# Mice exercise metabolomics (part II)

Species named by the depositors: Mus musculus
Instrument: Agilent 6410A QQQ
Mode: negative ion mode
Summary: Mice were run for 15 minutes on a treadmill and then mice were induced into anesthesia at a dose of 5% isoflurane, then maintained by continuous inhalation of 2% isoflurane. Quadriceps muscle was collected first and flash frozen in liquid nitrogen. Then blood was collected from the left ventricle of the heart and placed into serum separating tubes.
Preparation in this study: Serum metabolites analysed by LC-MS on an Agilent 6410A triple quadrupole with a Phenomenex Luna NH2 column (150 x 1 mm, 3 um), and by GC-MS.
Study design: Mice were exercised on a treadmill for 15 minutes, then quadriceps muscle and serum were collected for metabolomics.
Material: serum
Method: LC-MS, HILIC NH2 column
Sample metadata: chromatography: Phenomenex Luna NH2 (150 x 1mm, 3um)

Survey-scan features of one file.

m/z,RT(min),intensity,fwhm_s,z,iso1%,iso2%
439.883,24.66,7.8e2,9,-,-,-
290.911,24.66,7.4e2,10,-,-,-
257.825,24.68,9.2e2,10,-,-,-
473.849,24.68,8.8e2,51,-,-,-
208.077,24.68,8.0e2,11,-,-,-
398.864,24.70,1.2e3,18,-,-,-
380.909,24.70,1.1e3,42,-,-,-
602.949,24.70,7.8e2,14,-,-,-
209.935,24.71,1.9e3,10,-,-,-
176.047,24.71,1.3e3,20,-,-,-
299.824,24.71,9.3e2,14,-,-,-
331.923,24.71,8.3e2,9,-,-,-
432.936,24.73,1.5e3,106,-,-,-
370.868,24.73,1.0e3,10,-,-,-
442.871,24.73,9.0e2,21,-,-,-
248.976,24.75,1.3e3,34,-,-,-
157.125,24.75,1.3e3,55,-,-,-
623.928,24.75,1.1e3,14,-,-,-
354.958,24.76,2.8e3,75,-,-,-
475.843,24.76,8.0e2,7,-,-,-
338.899,24.78,1.7e3,143,-,-,-
283.266,24.78,1.2e3,42,-,-,-
705.993,24.78,8.2e2,40,-,-,-
487.285,24.78,7.9e2,24,-,-,-
195.812,24.80,1.3e3,10,-,-,-
880.022,24.80,1.1e3,32,-,-,-
395.870,24.80,1.0e3,7,-,-,-
331.919,24.80,8.7e2,10,-,-,-
578.819,24.80,8.2e2,14,-,-,-
440.873,24.81,2.1e3,10,1,32,-
272.886,24.81,1.5e3,10,-,-,-
198.956,24.81,1.2e3,20,-,-,-
199.807,24.81,9.3e2,16,-,-,-
289.910,24.81,8.5e2,18,-,-,-
255.234,24.83,2.4e3,10,-,-,-
314.906,24.83,2.3e3,5,-,-,-
174.956,24.83,2.0e3,10,-,-,-
214.916,24.83,2.0e3,19,-,-,-
982.998,24.83,1.8e3,40,-,-,-
156.948,24.83,1.2e3,56,-,-,-
162.840,24.83,9.9e2,10,-,-,-
638.028,24.83,7.5e2,7,-,-,-
335.904,24.85,2.3e3,36,-,-,-
1040.035,24.85,2.2e3,4,-,-,-
274.883,24.85,1.1e3,10,-,-,-
372.972,24.85,1.0e3,10,-,-,-
1031.983,24.85,9.6e2,5,-,-,-
287.916,24.98,2.1e3,5,-,-,-
534.811,24.98,1.4e3,37,-,-,-
380.907,24.98,1.0e3,13,-,-,-
261.061,25.00,1.2e3,68,-,-,-
255.825,25.00,1.1e3,59,-,-,-
395.872,25.00,1.0e3,5,-,-,-
500.843,25.00,8.0e2,48,-,-,-
96.973,25.01,1.7e3,28,-,-,-
331.921,25.01,1.2e3,8,-,-,-
398.867,25.01,1.0e3,11,-,-,-
329.927,25.01,8.7e2,10,-,-,-
219.851,25.01,7.8e2,8,-,-,-
174.959,25.03,2.7e3,79,-,-,-
214.917,25.03,1.7e3,20,-,-,-
116.965,25.03,1.0e3,29,-,-,-
257.823,25.03,1.0e3,14,-,-,-
441.873,25.03,8.1e2,6,-,-,-
199.810,25.03,7.9e2,5,-,-,-
372.973,25.06,1.0e3,26,-,-,-
601.952,25.06,9.0e2,15,-,-,-
285.099,25.06,8.2e2,9,-,-,-
293.892,25.06,7.7e2,5,-,-,-
366.889,25.08,1.2e3,13,-,-,-
274.884,25.08,1.2e3,29,-,-,-
335.904,25.10,2.0e3,13,-,-,-
155.949,25.10,1.9e3,13,-,-,-
476.843,25.10,7.5e2,57,-,-,-
176.048,25.11,1.5e3,29,-,-,-
456.835,25.11,1.0e3,47,-,-,-
289.912,25.11,8.7e2,13,-,-,-
248.976,25.13,1.3e3,35,-,-,-
299.824,25.13,9.5e2,37,-,-,-
314.909,25.16,2.5e3,32,-,-,-
440.875,25.16,1.9e3,49,-,-,-
397.868,25.18,1.5e3,103,-,-,-
196.907,25.20,1.7e3,29,-,-,-
260.921,25.20,1.4e3,15,-,-,-
395.871,25.20,1.3e3,29,-,-,-
414.886,25.20,1.1e3,36,-,-,-
115.081,25.20,7.5e2,19,-,-,-
432.935,25.21,1.6e3,101,-,-,-
156.948,25.21,1.4e3,29,-,-,-
199.807,25.21,8.5e2,12,-,-,-
59.017,25.21,7.9e2,18,-,-,-
194.941,25.23,9.1e2,8,-,-,-
354.958,25.25,2.6e3,52,-,-,-
259.924,25.25,2.0e3,29,-,-,-
197.810,25.25,1.7e3,20,-,-,-
155.950,25.26,1.6e3,26,-,-,-
209.937,25.26,1.6e3,32,-,-,-
272.886,25.26,1.5e3,19,-,-,-
310.905,25.28,2.0e3,29,-,-,-
276.937,25.28,1.2e3,11,-,-,-
160.846,25.28,1.2e3,24,-,-,-
257.821,25.28,1.0e3,15,-,-,-
352.863,25.28,8.8e2,17,-,-,-
115.077,25.28,8.5e2,19,-,-,-
318.889,25.28,7.8e2,4,-,-,-
162.842,25.30,1.2e3,28,-,-,-
364.893,25.31,2.8e3,181,-,-,-
191.023,25.31,1.3e3,30,-,-,-
297.828,25.31,1.2e3,27,-,-,-
260.924,25.31,1.1e3,7,-,-,-
208.075,25.31,8.9e2,13,-,-,-
285.103,25.31,8.0e2,13,-,-,-
272.890,25.33,1.6e3,24,-,-,-
325.023,25.33,9.3e2,21,-,-,-
143.110,25.33,8.0e2,33,-,-,-
332.918,25.35,1.7e3,19,-,-,-
157.127,25.35,1.3e3,29,-,-,-
366.892,25.35,1.3e3,9,-,-,-
257.825,25.35,1.1e3,15,-,-,-
211.937,25.35,8.1e2,21,-,-,-
219.848,25.35,7.4e2,23,-,-,-
287.916,25.38,2.0e3,18,-,-,-
380.910,25.38,1.1e3,16,-,-,-
331.922,25.38,1.1e3,65,-,-,-
193.057,25.38,7.2e2,9,-,-,-
255.236,25.40,2.4e3,28,1,30,-
311.913,25.40,1.7e3,29,-,-,-
318.892,25.40,1.0e3,51,-,-,-
134.898,25.40,7.8e2,6,-,-,-
199.809,25.40,7.5e2,6,-,-,-
294.891,25.40,7.2e2,29,-,-,-
257.928,25.41,2.3e3,34,-,-,-
366.888,25.41,1.3e3,5,-,-,-
290.910,25.41,1.1e3,13,-,-,-
230.919,25.41,9.3e2,28,-,-,-
199.004,25.43,2.8e3,29,-,-,-
214.918,25.43,1.8e3,8,-,-,-
329.927,25.43,1.1e3,38,-,-,-
194.938,25.43,7.8e2,5,-,-,-
338.900,25.46,2.1e3,75,-,-,-
441.880,25.46,8.2e2,11,-,-,-
335.905,25.48,2.7e3,81,-,-,-
442.872,25.48,1.0e3,57,-,-,-
441.876,25.48,8.0e2,76,-,-,-
325.026,25.48,7.3e2,6,-,-,-
199.007,25.50,2.5e3,7,-,-,-
332.923,25.50,1.5e3,8,-,-,-
173.964,25.51,2.4e3,16,-,-,-
197.814,25.51,1.4e3,7,-,-,-
199.812,25.51,9.3e2,5,-,-,-
398.871,25.51,9.2e2,7,-,-,-
116.968,25.51,7.3e2,7,-,-,-
474.845,25.53,2.4e3,96,-,-,-
276.936,25.53,1.5e3,35,-,-,-
96.976,25.53,1.3e3,7,-,-,-
115.083,25.53,7.3e2,6,-,-,-
337.905,25.55,2.3e3,8,-,-,-
174.963,25.55,2.0e3,7,-,-,-
195.818,25.55,1.4e3,8,-,-,-
209.941,25.55,1.3e3,7,-,-,-
439.880,25.55,1.2e3,41,-,-,-
503.282,25.55,8.9e2,7,-,-,-
255.235,25.56,2.2e3,26,-,-,-
214.920,25.56,1.7e3,7,-,-,-
313.912,25.56,1.6e3,57,-,-,-
398.866,25.58,1.2e3,19,-,-,-
325.019,25.61,7.6e2,13,-,-,-
290.906,25.61,7.6e2,20,-,-,-
134.898,25.61,7.1e2,6,-,-,-
414.880,25.63,1.2e3,16,-,-,-
475.844,25.65,1.0e3,101,-,-,-
299.827,25.65,7.9e2,7,-,-,-
473.851,25.65,7.3e2,10,-,-,-
316.902,25.65,7.2e2,17,-,-,-
143.109,25.65,7.1e2,25,-,-,-
208.077,25.66,1.1e3,27,-,-,-
332.918,25.68,1.3e3,11,-,-,-
176.047,25.68,1.2e3,12,-,-,-
372.974,25.68,9.2e2,46,-,-,-
209.073,25.68,7.7e2,25,-,-,-
173.964,25.70,2.6e3,6,-,-,-
197.811,25.70,2.1e3,38,-,-,-
160.848,25.70,1.1e3,4,-,-,-
380.912,25.70,9.5e2,20,-,-,-
365.893,25.70,7.3e2,31,-,-,-
354.960,25.71,2.5e3,49,-,-,-
366.896,25.71,1.2e3,6,-,-,-
194.942,25.71,9.0e2,20,-,-,-
211.938,25.71,7.6e2,5,-,-,-
257.930,25.73,2.2e3,11,-,-,-
272.888,25.76,1.6e3,32,-,-,-
439.878,25.76,9.2e2,24,-,-,-
297.824,25.78,1.0e3,18,-,-,-
209.940,25.80,1.5e3,13,-,-,-
59.018,25.80,8.6e2,60,-,-,-
517.852,25.81,7.5e2,8,-,-,-
601.950,25.83,9.2e2,18,-,-,-
314.909,25.85,2.4e3,39,-,-,-
259.927,25.85,1.7e3,13,-,-,-
195.816,25.85,1.3e3,13,-,-,-
412.828,25.85,7.5e2,48,-,-,-
160.845,25.86,1.3e3,20,-,-,-
157.126,25.86,1.2e3,36,-,-,-
329.922,25.86,1.2e3,7,-,-,-
198.957,25.86,1.2e3,54,-,-,-
199.004,25.88,2.8e3,27,-,-,-
310.906,25.88,2.3e3,41,-,-,-
578.819,25.88,9.3e2,58,-,-,-
193.057,25.90,8.1e2,15,-,-,-
257.819,25.90,7.9e2,8,-,-,-
500.843,25.90,7.2e2,52,-,-,-
332.919,25.91,1.7e3,23,-,-,-
450.945,25.91,8.3e2,13,-,-,-
370.873,25.93,1.1e3,76,-,-,-
116.966,25.93,9.3e2,49,-,-,-
186.977,25.93,7.3e2,24,-,-,-
274.885,25.95,1.1e3,71,-,-,-
289.912,25.95,9.7e2,36,-,-,-
177.043,25.95,7.5e2,29,-,-,-
638.032,25.95,7.3e2,94,-,-,-
173.961,25.96,2.6e3,32,-,-,-
156.952,25.96,1.1e3,18,-,-,-
214.918,25.98,1.8e3,66,-,-,-
209.938,26.00,1.7e3,48,-,-,-
313.913,26.01,1.5e3,37,-,-,-
248.975,26.01,1.3e3,40,-,-,-
414.891,26.01,1.2e3,6,-,-,-
257.823,26.01,1.1e3,15,-,-,-
297.826,26.03,1.3e3,36,-,-,-
352.860,26.03,1.3e3,68,-,-,-
194.909,26.03,1.1e3,11,-,-,-
261.057,26.03,1.0e3,11,-,-,-
230.920,26.03,9.0e2,38,-,-,-
325.020,26.03,8.8e2,28,-,-,-
171.142,26.03,8.4e2,15,-,-,-
255.237,26.05,2.5e3,31,-,-,-
156.948,26.05,1.2e3,24,-,-,-
219.849,26.05,7.7e2,27,-,-,-
329.926,26.06,1.1e3,22,-,-,-
285.104,26.06,9.1e2,29,-,-,-
456.834,26.08,1.0e3,48,1,47,-
199.003,26.10,2.6e3,9,-,-,-
193.060,26.10,8.0e2,54,-,-,-
310.907,26.11,2.1e3,7,-,-,-
160.848,26.11,1.1e3,6,-,-,-
880.023,26.11,8.3e2,188,-,-,-
287.918,26.13,2.1e3,11,-,-,-
332.921,26.13,1.6e3,7,-,-,-
196.909,26.13,1.1e3,7,-,-,-
259.924,26.16,1.9e3,38,-,-,-
518.852,26.16,1.4e3,56,-,-,-
257.929,26.18,2.4e3,25,-,-,-
96.973,26.20,1.7e3,54,-,-,-
191.023,26.20,1.3e3,53,-,-,-
534.811,26.20,1.3e3,57,1,36,-
510.914,26.20,8.3e2,96,-,-,-
160.848,26.21,1.4e3,9,-,-,-
395.875,26.21,1.1e3,13,-,-,-
176.050,26.26,1.6e3,70,-,-,-
350.863,26.26,7.1e2,26,-,-,-
173.962,26.28,2.8e3,38,-,-,-
442.873,26.28,9.9e2,33,-,-,-
156.952,26.28,9.2e2,20,-,-,-
211.936,26.28,7.2e2,8,-,-,-
439.878,26.30,8.6e2,15,-,-,-
177.044,26.31,1.0e3,22,-,-,-
257.928,26.33,2.8e3,13,-,-,-
260.923,26.33,1.5e3,67,-,-,-
289.915,26.33,8.8e2,23,-,-,-
314.910,26.35,2.5e3,32,1,19,-
331.925,26.35,1.3e3,40,-,-,-
395.871,26.35,1.2e3,65,-,-,-
193.059,26.35,7.2e2,5,-,-,-
249.041,26.36,1.8e3,61,-,-,-
311.913,26.38,1.8e3,63,-,-,-
338.902,26.38,1.5e3,32,-,-,-
195.815,26.38,1.4e3,25,-,-,-
255.826,26.38,1.1e3,17,-,-,-
372.974,26.38,9.3e2,21,-,-,-
440.876,26.40,2.0e3,65,-,-,-
174.063,26.40,7.4e2,54,-,-,-
160.846,26.41,1.6e3,6,-,-,-
199.005,26.43,2.7e3,20,-,-,-
155.950,26.43,1.6e3,48,-,-,-
318.892,26.43,1.0e3,13,-,-,-
121.033,26.43,7.3e2,24,-,-,-
259.926,26.45,1.8e3,10,-,-,-
276.938,26.45,1.4e3,36,-,-,-
199.808,26.45,1.0e3,60,-,-,-
352.865,26.45,8.1e2,9,-,-,-
230.918,26.45,7.3e2,8,-,-,-
197.811,26.46,1.7e3,10,-,-,-
313.910,26.46,1.3e3,10,-,-,-
414.882,26.46,9.1e2,7,-,-,-
211.938,26.46,8.0e2,19,-,-,-
293.894,26.46,8.0e2,19,-,-,-
441.874,26.46,7.2e2,29,-,-,-
310.905,26.48,2.4e3,22,-,-,-
214.915,26.51,2.0e3,7,-,-,-
354.959,26.51,1.9e3,10,-,-,-
198.959,26.51,1.5e3,28,-,-,-
255.829,26.53,1.6e3,6,-,-,-
380.909,26.55,1.1e3,75,-,-,-
157.126,26.56,1.3e3,22,-,-,-
174.061,26.56,8.8e2,7,-,-,-
439.881,26.56,8.3e2,30,-,-,-
335.907,26.60,1.7e3,27,-,-,-
521.988,26.60,1.6e3,15,-,-,-
255.825,26.60,1.3e3,6,-,-,-
283.268,26.60,1.3e3,21,-,-,-
294.892,26.60,7.5e2,6,-,-,-
209.072,26.60,7.5e2,10,-,-,-
96.974,26.61,1.2e3,13,-,-,-
160.847,26.63,1.5e3,10,-,-,-
332.919,26.65,1.7e3,28,-,-,-
162.846,26.66,1.4e3,25,-,-,-
261.061,26.66,1.2e3,26,-,-,-
505.276,26.66,7.4e2,12,-,-,-
197.816,26.68,2.0e3,21,-,-,-
116.967,26.68,9.8e2,17,-,-,-
310.909,26.70,2.0e3,26,-,-,-
335.913,26.70,1.7e3,22,-,-,-
209.075,26.70,1.3e3,23,-,-,-
370.877,26.70,7.7e2,12,-,-,-
234.932,26.73,2.8e3,9,-,-,-
299.827,26.73,1.6e3,26,-,-,-
186.980,26.73,1.0e3,17,-,-,-
515.284,26.73,9.6e2,9,-,-,-
59.021,26.73,7.2e2,8,-,-,-
255.832,26.75,2.1e3,8,-,-,-
219.855,26.75,1.9e3,21,-,-,-
160.851,26.75,1.3e3,17,-,-,-
260.929,26.75,1.2e3,19,-,-,-
354.966,26.75,9.1e2,11,-,-,-
255.829,26.76,2.4e3,25,-,-,-
257.932,26.76,2.4e3,29,-,-,-
212.940,26.76,8.0e2,14,-,-,-
257.827,26.78,2.2e3,52,-,-,-
195.819,26.78,1.7e3,20,-,-,-
289.919,26.78,9.4e2,8,-,-,-
248.056,26.78,9.1e2,10,-,-,-
268.908,26.78,8.7e2,16,-,-,-
214.924,26.80,1.6e3,13,-,-,-
162.851,26.80,1.4e3,14,-,-,-
156.954,26.80,1.3e3,20,-,-,-
461.285,26.80,1.2e3,7,-,-,-
174.068,26.80,1.1e3,13,-,-,-
380.913,26.80,1.0e3,18,-,-,-
259.825,26.80,8.2e2,24,-,-,-
294.896,26.80,7.2e2,26,-,-,-
194.918,26.81,1.9e3,14,-,-,-
488.288,26.81,1.1e3,42,-,-,-
297.828,26.83,2.0e3,36,-,-,-
119.032,26.83,1.9e3,12,-,-,-
174.064,26.83,1.1e3,9,-,-,-
470.264,26.83,1.0e3,18,-,-,-
248.051,26.83,8.3e2,8,-,-,-
416.272,26.83,7.5e2,12,-,-,-
297.834,26.85,1.9e3,14,-,-,-
311.916,26.85,1.5e3,9,-,-,-
171.147,26.85,1.4e3,20,-,-,-
196.912,26.85,1.3e3,24,-,-,-
116.971,26.85,1.1e3,12,-,-,-
661.374,26.85,9.5e2,30,-,-,-
173.087,26.85,8.7e2,20,-,-,-
272.896,26.86,1.0e3,13,-,-,-
519.285,26.86,8.7e2,12,-,-,-
198.964,26.86,7.6e2,9,-,-,-
581.369,26.86,7.5e2,13,-,-,-
681.357,26.86,7.3e2,13,-,-,-
314.916,26.88,1.9e3,11,-,-,-
461.279,26.88,1.6e3,12,-,-,-
366.892,26.88,1.5e3,9,-,-,-
501.268,26.88,1.3e3,12,1,52,-
529.297,26.88,1.1e3,29,-,-,-
208.078,26.88,1.1e3,27,-,-,-
447.284,26.88,1.0e3,20,-,-,-
274.890,26.88,1.0e3,21,-,-,-
192.076,26.88,8.2e2,39,-,-,-
333.803,26.88,7.9e2,21,-,-,-
256.243,26.88,7.5e2,13,-,-,-
235.187,26.90,2.6e3,9,-,-,-
174.962,26.90,2.6e3,45,-,-,-
635.361,26.90,1.4e3,60,-,-,-
325.023,26.90,1.3e3,16,-,-,-
143.112,26.90,1.0e3,59,-,-,-
394.985,26.90,8.3e2,17,-,-,-
472.260,26.90,8.0e2,23,-,-,-
330.985,26.91,1.8e3,21,-,-,-
261.066,26.91,1.7e3,29,-,-,-
155.960,26.91,1.6e3,13,-,-,-
325.030,26.91,1.4e3,14,-,-,-
501.276,26.91,1.3e3,14,-,-,-
280.992,26.91,1.1e3,29,-,-,-
444.251,26.91,1.0e3,24,-,-,-
505.284,26.91,9.7e2,17,-,-,-
177.049,26.91,9.2e2,10,-,-,-
474.844,26.91,7.2e2,14,-,-,-
433.303,26.93,2.4e3,33,1,41,-
503.283,26.93,2.2e3,32,-,-,-
